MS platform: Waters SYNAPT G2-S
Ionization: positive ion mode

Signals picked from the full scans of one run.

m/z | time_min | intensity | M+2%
146.118 | 0.68 | 4.2e3 | -
409.074 | 0.68 | 3.0e3 | -
269.053 | 0.68 | 2.1e3 | -
190.107 | 0.68 | 1.6e3 | -
241.082 | 0.68 | 1.5e3 | -
287.161 | 0.68 | 1.4e3 | -
227.065 | 0.68 | 1.1e3 | -
304.102 | 0.68 | 1.1e3 | -
258.108 | 0.69 | 9.2e3 | -
337.090 | 0.69 | 8.6e3 | -
157.098 | 0.69 | 5.8e3 | -
145.050 | 0.69 | 4.3e3 | -
189.124 | 0.69 | 3.2e3 | -
342.119 | 0.69 | 3.1e3 | -
175.119 | 0.69 | 3.1e3 | -
156.077 | 0.69 | 2.9e3 | -
196.109 | 0.69 | 2.8e3 | -
241.032 | 0.69 | 2.1e3 | -
289.176 | 0.69 | 1.7e3 | -
166.050 | 0.69 | 1.5e3 | -
330.118 | 0.71 | 9.5e3 | -
142.087 | 0.71 | 7.5e3 | -
155.082 | 0.71 | 7.1e3 | -
168.066 | 0.71 | 6.9e3 | -
331.161 | 0.71 | 6.8e3 | -
223.108 | 0.71 | 4.8e3 | -
172.097 | 0.71 | 4.7e3 | -
197.128 | 0.71 | 4.7e3 | -
351.158 | 0.71 | 4.5e3 | -
124.040 | 0.71 | 4.1e3 | -
152.071 | 0.71 | 3.9e3 | -
154.087 | 0.71 | 3.8e3 | -
154.050 | 0.71 | 3.7e3 | -
203.139 | 0.71 | 3.4e3 | -
140.107 | 0.71 | 3.3e3 | -
219.134 | 0.71 | 3.0e3 | -
156.102 | 0.71 | 2.9e3 | -
216.123 | 0.71 | 2.8e3 | -
185.092 | 0.71 | 2.7e3 | -
381.117 | 0.71 | 2.7e3 | -
242.113 | 0.71 | 2.7e3 | -
106.029 | 0.71 | 2.5e3 | -
141.041 | 0.71 | 2.2e3 | -
137.060 | 0.71 | 1.9e3 | -
227.139 | 0.71 | 1.8e3 | -
348.071 | 0.71 | 1.6e3 | -
280.139 | 0.71 | 1.5e3 | -
302.134 | 0.71 | 1.4e3 | -
205.064 | 0.71 | 1.4e3 | -
108.045 | 0.71 | 1.2e3 | -
300.121 | 0.71 | 7.9e2 | -
185.129 | 0.71 | 7.3e2 | -
268.127 | 0.71 | 6.8e2 | -
275.134 | 0.71 | 6.0e2 | -
156.066 | 0.73 | 8.8e3 | -
138.055 | 0.73 | 7.2e3 | -
364.063 | 0.73 | 5.2e3 | -
122.024 | 0.73 | 4.8e3 | -
215.139 | 0.73 | 3.8e3 | -
244.118 | 0.73 | 3.7e3 | -
144.113 | 0.73 | 3.4e3 | -
272.113 | 0.73 | 3.0e3 | -
365.143 | 0.73 | 2.9e3 | -
291.105 | 0.73 | 2.5e3 | -
186.113 | 0.73 | 2.4e3 | -
442.192 | 0.73 | 2.2e3 | -
267.097 | 0.73 | 2.2e3 | -
408.053 | 0.73 | 2.1e3 | -
406.181 | 0.73 | 1.9e3 | -
453.124 | 0.73 | 1.8e3 | -
140.035 | 0.73 | 1.7e3 | -
319.161 | 0.73 | 1.6e3 | -
375.151 | 0.73 | 1.5e3 | -
254.103 | 0.73 | 1.2e3 | -
274.129 | 0.73 | 1.0e3 | -
288.107 | 0.73 | 1.0e3 | -
203.102 | 0.73 | 9.6e2 | -
183.050 | 0.73 | 8.7e2 | -
187.072 | 0.73 | 7.7e2 | -
251.102 | 0.73 | 6.9e2 | -
198.123 | 0.73 | 5.2e2 | -
289.055 | 0.75 | 5.2e3 | -
144.066 | 0.75 | 4.5e3 | -
112.040 | 0.75 | 4.4e3 | -
314.036 | 0.75 | 2.9e3 | -
423.008 | 0.75 | 2.8e3 | -
226.070 | 0.75 | 2.1e3 | -
186.076 | 0.75 | 1.7e3 | -
135.028 | 0.75 | 1.6e3 | -
146.081 | 0.75 | 1.4e3 | -
252.098 | 0.75 | 6.4e2 | -
330.060 | 0.76 | 9.1e3 | -
169.061 | 0.76 | 6.9e3 | -
345.177 | 0.76 | 6.7e3 | -
122.060 | 0.76 | 5.7e3 | -
179.118 | 0.76 | 5.5e3 | -
124.076 | 0.76 | 4.4e3 | -
345.093 | 0.76 | 4.3e3 | -
162.058 | 0.76 | 3.7e3 | -
227.103 | 0.76 | 3.6e3 | -
